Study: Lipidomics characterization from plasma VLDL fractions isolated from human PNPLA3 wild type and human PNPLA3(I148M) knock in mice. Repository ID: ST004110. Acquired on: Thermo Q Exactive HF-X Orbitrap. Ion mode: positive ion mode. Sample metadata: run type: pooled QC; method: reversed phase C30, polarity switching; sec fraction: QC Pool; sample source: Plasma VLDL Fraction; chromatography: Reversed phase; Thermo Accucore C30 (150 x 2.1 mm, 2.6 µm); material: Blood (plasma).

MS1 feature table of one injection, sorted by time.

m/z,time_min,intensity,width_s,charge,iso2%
302.5612,8.65,2.3e5,11,-,-
446.1196,8.66,5.8e5,15,-,-
223.0621,8.66,1.9e5,15,-,-
870.2620,8.67,2.2e5,15,-,-
931.2917,8.68,5.7e5,15,-,-
342.1083,8.68,2.5e5,10,-,-
299.0611,8.68,2.2e5,14,-,-
373.0798,8.68,2.1e5,18,-,-
817.2123,8.69,8.0e5,15,-,-
852.3245,8.69,7.2e5,7,1,-
749.1978,8.69,4.9e5,25,-,-
850.3735,8.69,4.1e5,8,-,-
883.2592,8.69,3.7e5,11,-,-
801.1799,8.69,2.1e5,7,-,-
359.0278,8.69,1.9e5,13,-,-
563.1644,8.69,1.9e5,12,-,-
929.2924,8.69,6.6e5,15,-,-
851.1548,8.69,6.4e5,9,-,-
851.1741,8.69,5.3e5,9,-,-
372.1007,8.69,5.3e5,16,-,-
214.2840,8.69,3.6e5,4,-,-
853.1529,8.69,3.0e5,9,-,-
430.0885,8.69,2.5e5,8,-,-
684.2396,8.70,2.8e5,16,-,-
877.2997,8.70,2.6e5,8,-,-
702.2128,8.70,1.8e5,14,-,-
860.2018,8.71,6.0e5,15,1,-
513.4184,8.71,2.0e5,36,-,-
851.2895,8.72,1.1e6,8,-,-
932.2898,8.72,3.0e5,12,-,-
577.1254,8.72,2.6e5,13,-,-
816.2137,8.72,9.7e5,14,-,-
857.2455,8.72,9.4e5,13,-,-
892.2681,8.72,9.1e5,19,-,-
850.3458,8.72,8.4e5,15,1,77
851.3244,8.72,7.5e5,13,-,-
682.2408,8.72,6.0e5,17,-,-
920.2784,8.72,2.7e5,17,1,-
212.5585,8.72,2.3e5,14,-,-
901.2619,8.72,2.3e5,28,-,-
799.1814,8.72,2.1e5,11,-,-
593.1564,8.72,1.9e5,16,-,-
883.2755,8.73,4.4e5,5,-,-
490.1464,8.73,2.4e5,10,-,-
717.5535,8.73,2.1e5,7,-,-
800.1822,8.73,2.0e5,5,-,-
212.8088,8.73,1.9e5,16,-,-
893.2650,8.74,8.4e5,19,1,45
429.0879,8.74,4.9e5,13,-,-
489.1456,8.74,4.4e5,15,-,-
401.0747,8.74,4.0e5,15,-,-
345.0665,8.74,3.0e5,16,-,-
297.0820,8.74,2.4e5,4,-,-
357.0663,8.74,1.9e5,13,-,-
930.2936,8.75,6.3e5,15,-,-
843.0727,8.75,3.5e5,13,-,-
844.0604,8.75,2.6e5,14,-,-
906.3125,8.75,2.6e5,13,-,-
859.5423,8.75,2.5e5,12,-,-
288.9215,8.77,2.0e5,27,-,-
214.2908,8.77,1.9e5,4,-,-
255.0660,8.77,1.9e5,3,-,-
252.9088,8.79,1.9e5,13,-,-
262.1127,8.87,2.9e5,60,-,-
658.5955,8.89,9.8e5,58,-,-
701.1985,8.89,2.9e5,16,1,-
818.2785,8.89,2.2e5,15,-,-
762.1990,8.92,7.3e5,16,1,-
674.6188,8.92,3.3e5,55,1,-
700.1979,8.92,4.5e5,17,-,-
702.6501,8.92,3.4e5,49,-,-
688.6343,8.93,3.1e5,45,-,-
761.2009,8.94,9.0e5,16,-,-
679.5743,8.94,8.4e5,54,-,-
659.6010,8.94,3.5e5,55,-,-
728.2287,8.99,3.9e5,17,1,-
639.5816,8.99,2.9e5,52,-,-
680.5774,9.00,4.0e5,48,-,-
684.2575,9.03,3.7e5,15,-,-
429.3722,9.05,4.3e5,18,-,-
637.6236,9.06,5.5e5,54,-,-
685.2583,9.07,2.2e5,16,-,-
730.2259,9.07,1.9e5,16,-,-
911.2164,9.08,3.1e5,67,-,-
747.1854,9.09,4.7e5,19,-,-
532.4106,9.11,2.7e5,54,-,-
638.6271,9.11,2.5e5,49,1,-
746.1847,9.13,6.6e5,19,-,-
748.1833,9.13,3.7e5,19,-,-
531.4073,9.18,7.5e5,64,-,-
783.2699,9.19,2.2e5,15,-,-
758.2586,9.19,7.2e5,16,-,-
779.2280,9.22,1.1e6,16,-,-
759.2587,9.22,3.2e5,17,-,-
780.2261,9.26,8.6e5,16,1,-
805.2382,9.26,2.7e5,16,-,-
686.2179,9.26,2.5e5,16,-,-
910.2159,9.28,3.3e5,67,-,-
782.2241,9.29,2.2e5,15,1,-
802.6006,9.30,3.2e5,19,1,-
912.2153,9.30,2.3e5,65,-,-
744.2575,9.39,4.0e5,17,1,54
742.2442,9.40,7.9e5,17,1,-
553.3892,9.40,4.3e5,51,1,-
759.6724,9.40,2.3e5,54,-,-
913.2564,9.41,3.6e5,17,-,-
233.0781,9.45,5.4e5,54,-,-
854.5685,9.45,5.1e5,16,-,-
413.2656,9.45,5.1e5,56,-,-
937.2652,9.45,3.1e5,15,-,-
910.2549,9.45,8.8e5,16,1,72
215.1251,9.45,2.9e5,56,-,-
914.2549,9.45,2.3e5,13,-,-
580.1909,9.47,2.1e5,16,1,37
855.5721,9.48,2.5e5,17,-,-
235.9127,9.49,2.1e5,5,-,-
366.1388,9.50,2.2e5,60,-,-
825.2239,9.51,2.6e5,18,1,-
705.5895,9.51,2.3e5,29,-,-
744.2432,9.51,1.9e5,4,1,-
774.2160,9.54,6.4e5,16,1,51
823.2162,9.56,2.6e5,19,-,-
393.2973,9.56,2.0e5,28,-,-
789.2064,9.56,1.9e5,15,-,-
787.2110,9.60,5.4e5,17,-,-
790.2331,9.60,2.7e5,16,-,-
788.2301,9.60,4.3e5,18,-,-
824.2150,9.61,2.6e5,16,-,-
822.2149,9.64,3.9e5,34,-,-
599.5027,9.64,2.4e5,14,-,-
789.2332,9.65,2.8e5,20,-,-
563.1644,9.68,2.4e5,17,-,-
504.1075,9.68,1.9e5,15,-,-
802.5994,9.69,4.6e5,19,-,-
876.5600,9.69,4.4e5,18,1,-
831.5715,9.70,9.2e5,19,-,-
300.2012,9.71,2.4e5,130,-,-
519.1380,9.71,6.2e5,17,1,-
372.1008,9.71,3.4e5,17,-,-
399.2500,9.71,1.9e5,152,-,-
217.1044,9.72,1.1e6,309,1,-
703.2334,9.72,7.1e5,16,1,21
781.5565,9.72,6.7e5,20,-,-
503.1064,9.72,4.5e5,14,-,-
299.0609,9.72,1.9e5,11,-,-
758.2576,9.72,1.9e5,19,-,-
417.1238,9.72,1.9e5,4,-,-
342.1083,9.72,1.8e5,17,-,-
401.0746,9.73,2.9e5,16,-,-
893.2327,9.73,2.0e5,4,-,-
302.5629,9.73,1.9e5,4,-,-
976.2784,9.73,1.9e5,17,-,-
521.1365,9.74,2.5e5,15,-,-
944.2799,9.75,2.1e5,5,-,-
932.2619,9.76,2.9e5,15,-,-
801.5968,9.77,9.1e5,18,-,-
445.1192,9.77,7.6e5,17,1,-
429.0881,9.77,3.9e5,17,-,-
302.5572,9.77,2.7e5,7,-,-
995.2949,9.77,2.1e5,19,1,-
782.5600,9.77,2.1e5,17,-,-
946.1981,9.78,1.1e6,15,1,56
1005.3088,9.78,8.2e5,16,1,-
926.3768,9.78,4.9e5,17,-,-
355.0692,9.78,4.7e5,18,-,-
925.3564,9.78,4.3e5,16,-,-
373.0977,9.78,2.1e5,18,-,-
231.0626,9.78,1.9e5,16,-,-
415.1265,9.78,8.6e5,18,1,-
902.5740,9.78,3.5e5,14,-,-
891.2326,9.79,5.5e5,16,-,-
214.2832,9.79,3.4e5,16,-,-
916.1409,9.79,2.0e5,13,-,-
932.5060,9.79,1.9e5,17,1,-
341.1080,9.80,6.7e5,21,-,-
832.5728,9.80,3.5e5,13,-,-
731.5399,9.80,2.6e5,17,-,-
909.2475,9.80,2.3e5,14,-,-
505.1048,9.80,2.0e5,5,-,-
949.1974,9.81,3.7e5,14,-,-
757.2604,9.81,2.2e5,16,-,-
345.0664,9.81,1.8e5,17,-,-
994.2978,9.82,3.6e5,17,-,-
889.2325,9.82,6.8e5,15,-,-
967.2860,9.83,1.1e6,21,-,-
1003.3116,9.83,1.0e6,16,1,-
890.2338,9.83,6.4e5,13,-,-
958.2843,9.83,2.6e5,13,-,-
302.5607,9.83,2.5e5,3,-,-
727.2444,9.83,2.4e5,15,-,-
965.2955,9.84,9.6e5,18,-,-
925.1604,9.84,5.4e5,16,1,51
934.2188,9.84,5.2e5,17,1,-
730.5379,9.84,4.9e5,16,-,-
756.2605,9.84,3.1e5,18,-,-
970.2814,9.84,2.9e5,20,1,-
943.2807,9.85,5.6e5,17,-,-
214.2779,9.85,3.6e5,3,-,-
852.5545,9.85,2.0e5,13,-,-
903.5762,9.85,1.9e5,14,-,-
